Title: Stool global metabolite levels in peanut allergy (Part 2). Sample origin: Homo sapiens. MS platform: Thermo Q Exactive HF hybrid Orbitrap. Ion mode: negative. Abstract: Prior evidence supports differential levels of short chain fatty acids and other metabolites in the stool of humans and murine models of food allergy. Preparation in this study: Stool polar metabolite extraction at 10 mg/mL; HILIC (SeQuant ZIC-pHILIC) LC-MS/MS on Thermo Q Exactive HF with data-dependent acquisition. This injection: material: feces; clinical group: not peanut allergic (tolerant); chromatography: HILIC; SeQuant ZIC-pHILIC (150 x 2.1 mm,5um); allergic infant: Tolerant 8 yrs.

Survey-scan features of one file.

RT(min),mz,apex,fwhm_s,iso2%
11.99,173.0450,1.1e5,19,-
11.99,75.0075,6.9e4,18,-
11.99,129.0549,6.5e4,9,-
11.99,198.0072,6.0e4,16,-
11.99,231.0619,5.6e4,13,-
11.99,290.0879,5.4e4,11,-
11.99,123.9012,4.6e4,33,-
11.99,122.9666,4.1e4,11,-
11.99,258.0617,3.9e4,13,-
11.99,116.0483,3.8e4,7,-
12.01,318.1301,1.1e5,15,-
12.01,218.0125,5.7e4,12,-
12.01,143.0707,5.1e4,32,-
12.01,308.0986,5.0e4,14,-
12.01,128.0708,4.9e4,9,-
12.01,287.0497,4.8e4,10,-
12.01,134.9604,4.3e4,14,-
12.01,474.1470,4.1e4,11,-
12.01,89.0079,4.0e4,9,-
12.01,80.9641,3.8e4,23,-
12.03,154.0115,1.9e5,14,-
12.03,299.1359,4.0e4,14,-
12.03,98.9658,3.9e4,6,-
12.03,216.0122,3.7e4,13,-
12.03,214.0353,3.5e4,14,-
12.05,132.0569,1.0e5,11,-
12.05,147.0612,9.2e4,18,-
12.05,185.0451,7.9e4,17,-
12.05,244.0460,6.7e4,11,-
12.05,210.0073,5.4e4,16,-
12.05,90.0266,5.2e4,88,-
12.05,98.0237,4.9e4,13,-
12.05,239.0671,4.2e4,13,-
12.05,257.0665,4.1e4,17,-
12.05,182.0458,3.4e4,8,-
12.07,297.0980,1.7e5,11,-
12.07,243.0508,1.2e5,14,-
12.07,249.0977,1.1e5,22,-
12.07,315.0391,9.9e4,17,-
12.07,132.0563,9.1e4,17,-
12.07,132.0013,8.8e4,16,-
12.07,89.0384,4.3e4,21,-
12.07,227.0228,3.8e4,13,-
12.07,225.0514,3.7e4,13,-
12.07,122.0238,3.7e4,20,-
12.09,90.9848,1.2e5,8,-
12.09,74.0236,5.8e4,15,-
12.09,103.9980,5.6e4,20,-
12.09,203.0017,3.9e4,12,-
12.09,260.0233,3.7e4,24,-
12.09,122.9666,3.4e4,12,-
12.12,352.9970,5.6e4,12,-
12.12,202.0353,5.2e4,14,-
12.12,248.0232,4.7e4,20,-
12.12,148.0447,4.4e4,10,-
12.14,90.9849,1.4e5,11,-
12.14,74.9926,1.3e5,26,-
12.14,379.1720,9.4e4,17,-
12.14,291.1674,9.4e4,16,-
12.14,189.0399,8.6e4,29,-
12.14,214.0482,8.4e4,13,-
12.14,239.0556,3.3e4,33,-
12.14,129.0913,3.3e4,22,-
12.16,104.0343,1.3e5,12,-
12.16,111.0079,9.0e4,15,-
12.16,355.0881,8.5e4,16,-
12.16,264.0513,8.3e4,15,-
12.16,495.1700,8.2e4,21,14
12.16,277.0563,4.0e4,21,-
12.19,108.0414,1.5e5,9,-
12.19,211.0244,5.6e4,16,-
12.19,289.1040,5.2e4,17,-
12.19,93.0003,4.4e4,31,-
12.19,709.2403,3.3e4,19,-
12.21,102.0551,3.4e4,8,-
12.23,216.0510,1.5e5,15,-
12.23,181.0137,1.1e5,28,-
12.23,85.0284,6.5e4,21,-
12.23,110.9844,3.7e4,7,-
12.23,135.0444,3.5e4,13,-
12.23,224.0196,3.3e4,20,-
12.25,162.0767,1.2e5,15,-
12.25,222.0768,6.9e4,13,-
12.25,304.0674,6.4e4,16,-
12.25,174.1289,4.6e4,16,-
12.27,92.0206,4.7e4,81,-
12.27,98.0237,3.4e4,15,-
12.30,243.0177,9.4e4,19,-
12.30,237.0835,6.0e4,13,-
12.32,196.0698,1.5e5,13,-
12.32,253.0564,9.5e4,21,-
12.32,349.1838,7.1e4,9,-
12.32,85.0285,4.5e4,17,-
12.34,209.0120,1.0e5,16,-
12.34,102.0550,4.5e4,13,-
12.34,156.9424,3.6e4,32,-
12.36,87.0077,1.5e5,20,-
12.36,130.0866,6.6e4,31,-
12.36,117.0416,5.0e4,17,-
12.36,115.0392,4.2e4,19,-
